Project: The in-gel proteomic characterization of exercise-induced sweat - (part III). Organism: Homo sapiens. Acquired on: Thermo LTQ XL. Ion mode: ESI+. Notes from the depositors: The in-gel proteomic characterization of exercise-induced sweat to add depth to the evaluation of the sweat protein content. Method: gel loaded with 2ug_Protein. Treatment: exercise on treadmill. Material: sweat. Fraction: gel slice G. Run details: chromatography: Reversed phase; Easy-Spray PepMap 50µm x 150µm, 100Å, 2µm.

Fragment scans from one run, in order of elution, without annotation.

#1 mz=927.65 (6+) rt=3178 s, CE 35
strong (>30%): 884.54 894.85 896.76 903.82 906.00 908.24 910.71 914.95 989.59 1008.96 1138.77 1144.29 1201.55 1278.49
medium (5-30%): 758.48 813.43 833.10 839.21 868.45 870.05 880.86 909.08 909.74 963.73 996.55 999.89 1001.12 1053.28 1102.07 1106.47 1130.01 1145.13 1157.97 1189.31 1196.84 1205.83

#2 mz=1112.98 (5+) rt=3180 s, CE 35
strong (>30%): 959.18 1053.02 1053.77 1068.80 1143.80 1171.46 1202.96 1225.11 1281.99 1343.66 1410.92 1438.23
medium (5-30%): 618.44 664.45 925.30 951.24 1003.53 1006.03 1008.82 1055.16 1065.33 1084.48 1086.22 1095.09 1158.01 1191.72 1197.63 1201.94 1215.31 1240.05 1251.91 1253.27 1278.07 1281.03 1285.07 1428.80

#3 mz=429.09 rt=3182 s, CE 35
strong (>30%): 341.06
medium (5-30%): 318.99 358.59 410.50

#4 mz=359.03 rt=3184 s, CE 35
strong (>30%): 341.14
medium (5-30%): 268.04 269.00 269.97 271.10 327.12 340.49
weak (<5%): 287.10 288.06 315.14 343.16

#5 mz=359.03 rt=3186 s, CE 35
strong (>30%): 340.97
medium (5-30%): 268.31 269.09 269.99 270.96 327.08 343.04
weak (<5%): 265.19 287.15 300.27 313.21 314.92 317.79 341.90 359.02

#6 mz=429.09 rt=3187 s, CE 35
strong (>30%): 341.09
medium (5-30%): 318.98 358.54 411.08

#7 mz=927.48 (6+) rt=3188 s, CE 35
strong (>30%): 714.62 758.65 760.66 779.96 790.97 854.09 860.97 875.41 885.11 886.00 900.97 904.02 905.55 907.03 908.86 909.87 911.08 912.80 957.56 968.22 972.39 990.85 1007.24 1015.17 1057.70 1062.08 1111.11 1138.36 1142.91 1144.12 1158.09 1181.90 1192.77 1201.57 1239.06 1296.94

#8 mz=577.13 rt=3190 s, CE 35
strong (>30%): 559.05
medium (5-30%): 221.10 267.02 281.14 355.27 415.01 449.37 462.67 481.95 489.09 505.71 514.51 517.87 531.04 533.41 534.37 540.30 541.24 544.22 548.51 556.14 557.16 558.12 560.16 561.20 567.47 568.35 576.89
weak (<5%): 441.28 453.09 497.34 513.28 516.17 521.43 539.12 549.28

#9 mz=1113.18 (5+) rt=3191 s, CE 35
strong (>30%): 959.24 1053.40 1201.64 1224.91 1253.87 1281.83
medium (5-30%): 903.22 932.85 1015.38 1080.57 1094.18 1143.18 1167.66 1179.91 1196.45 1202.69 1226.01 1245.43 1249.24 1257.45 1259.73 1282.53 1286.79 1296.20 1318.89 1325.88 1333.74 1335.08 1359.97 1398.08 1406.96 1416.71 1438.01 1438.92 1507.11 1639.77

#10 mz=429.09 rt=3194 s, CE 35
strong (>30%): 341.07
medium (5-30%): 318.92 358.74
weak (<5%): 357.92 411.18

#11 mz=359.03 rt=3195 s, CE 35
strong (>30%): 341.02
medium (5-30%): 268.14 268.98 270.07 271.06 327.02 340.13 342.21 358.88
weak (<5%): 287.38 288.17 318.09 330.91 343.12

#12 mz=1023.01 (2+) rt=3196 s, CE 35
strong (>30%): 986.93 1005.01
medium (5-30%): 376.34 489.48 632.26 673.52 722.88 763.09 827.00 831.50 879.66 885.82 908.64 910.99 934.21 937.23 962.12 969.62 974.08 977.14 990.89 992.20 1005.97 1130.16 1141.89 1201.30 1484.23 1490.99 1651.77 1669.50 1740.39
weak (<5%): 537.43 679.26 985.26 1538.72 1650.76
